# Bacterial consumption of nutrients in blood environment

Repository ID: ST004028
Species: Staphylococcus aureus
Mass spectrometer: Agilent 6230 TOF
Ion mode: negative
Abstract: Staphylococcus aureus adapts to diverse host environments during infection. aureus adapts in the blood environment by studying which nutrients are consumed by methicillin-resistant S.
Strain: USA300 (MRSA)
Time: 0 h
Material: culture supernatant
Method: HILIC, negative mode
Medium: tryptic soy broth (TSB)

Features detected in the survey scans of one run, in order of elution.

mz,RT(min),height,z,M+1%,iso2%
651.352,4.96,1.6e4,-,-,-
628.306,4.96,1.4e4,-,-,-
623.327,4.96,1.4e4,-,-,-
557.265,4.96,1.3e4,-,-,-
515.236,4.96,1.3e4,-,-,-
675.370,4.96,1.3e4,-,-,-
683.344,4.96,1.2e4,-,-,-
641.384,4.96,1.0e4,-,-,-
709.368,4.96,9.8e3,-,-,-
697.414,4.96,9.8e3,-,-,-
707.371,4.96,9.5e3,-,-,-
345.179,4.98,5.4e4,-,-,-
735.393,4.98,4.1e4,1,49,-
622.312,4.98,2.3e4,-,-,-
371.177,4.98,2.2e4,-,-,-
603.361,4.98,2.0e4,-,-,-
677.370,4.98,1.5e4,-,-,-
311.099,4.98,1.2e4,-,-,-
451.238,4.99,4.4e4,-,-,-
818.324,4.99,3.9e4,-,-,-
287.116,4.99,3.8e4,-,-,-
381.183,4.99,3.2e4,-,-,-
317.096,4.99,2.9e4,-,-,-
402.162,4.99,2.8e4,-,-,-
538.351,4.99,2.6e4,-,-,-
428.191,4.99,2.3e4,-,-,-
529.254,4.99,2.2e4,-,-,-
610.300,4.99,2.1e4,-,-,-
289.084,4.99,2.1e4,-,-,-
531.229,4.99,1.3e4,-,-,-
274.109,4.99,1.2e4,-,-,-
180.972,4.99,1.0e4,-,-,-
514.316,5.01,5.2e4,-,-,-
230.011,5.01,4.3e4,-,-,-
373.210,5.01,3.0e4,-,-,-
427.189,5.01,3.0e4,-,-,-
669.392,5.01,2.9e4,-,-,-
497.229,5.01,2.8e4,-,-,-
430.176,5.01,2.6e4,-,-,-
130.086,5.01,2.5e4,-,-,-
303.088,5.01,2.4e4,-,-,-
341.131,5.01,2.0e4,-,-,-
228.142,5.01,1.9e4,-,-,-
539.140,5.01,1.8e4,-,-,-
176.090,5.01,1.5e4,-,-,-
166.062,5.01,1.5e4,-,-,-
396.036,5.01,1.4e4,-,-,-
568.309,5.01,1.4e4,-,-,-
461.082,5.01,1.2e4,-,-,-
379.174,5.03,5.2e4,-,-,-
377.085,5.03,4.4e4,-,-,-
621.197,5.03,2.9e4,-,-,-
313.092,5.03,2.6e4,-,-,-
216.034,5.03,2.0e4,-,-,-
348.071,5.03,1.4e4,-,-,-
655.178,5.03,1.2e4,-,-,-
613.388,5.04,5.5e4,1,42,-
308.110,5.04,5.4e4,-,-,-
389.204,5.04,4.9e4,-,-,-
333.075,5.04,4.1e4,-,-,-
346.074,5.04,4.0e4,-,-,-
386.143,5.04,3.6e4,-,-,-
285.082,5.04,3.6e4,-,-,-
270.141,5.04,3.3e4,-,-,-
441.195,5.04,3.2e4,-,-,-
342.124,5.04,2.2e4,-,-,-
541.141,5.04,2.2e4,-,-,-
626.294,5.04,2.0e4,-,-,-
444.195,5.06,5.4e4,-,-,-
215.138,5.06,5.2e4,-,-,-
407.193,5.06,5.1e4,-,-,-
294.125,5.06,5.1e4,-,-,-
465.234,5.06,4.7e4,-,-,-
453.205,5.06,4.6e4,-,-,-
451.225,5.06,4.4e4,-,-,-
355.137,5.06,4.1e4,-,-,-
271.086,5.06,3.8e4,-,-,-
572.310,5.06,3.7e4,-,-,-
467.220,5.06,3.6e4,-,-,-
235.106,5.06,3.5e4,-,-,-
479.241,5.06,3.5e4,-,-,-
457.254,5.06,3.2e4,-,-,-
250.102,5.06,3.1e4,-,-,-
586.301,5.06,2.6e4,-,-,-
511.242,5.06,2.6e4,-,-,-
202.071,5.06,2.0e4,-,-,-
645.353,5.06,2.0e4,-,-,-
357.137,5.06,1.9e4,-,-,-
596.297,5.06,1.9e4,-,-,-
174.076,5.06,1.6e4,-,-,-
499.226,5.06,1.6e4,-,-,-
628.295,5.06,1.5e4,-,-,-
184.019,5.06,1.4e4,-,-,-
685.391,5.06,1.3e4,-,-,-
612.293,5.06,1.3e4,-,-,-
273.138,5.06,1.3e4,-,-,-
494.239,5.06,1.3e4,-,-,-
314.101,5.06,1.3e4,-,-,-
636.316,5.06,1.2e4,-,-,-
468.217,5.06,1.2e4,-,-,-
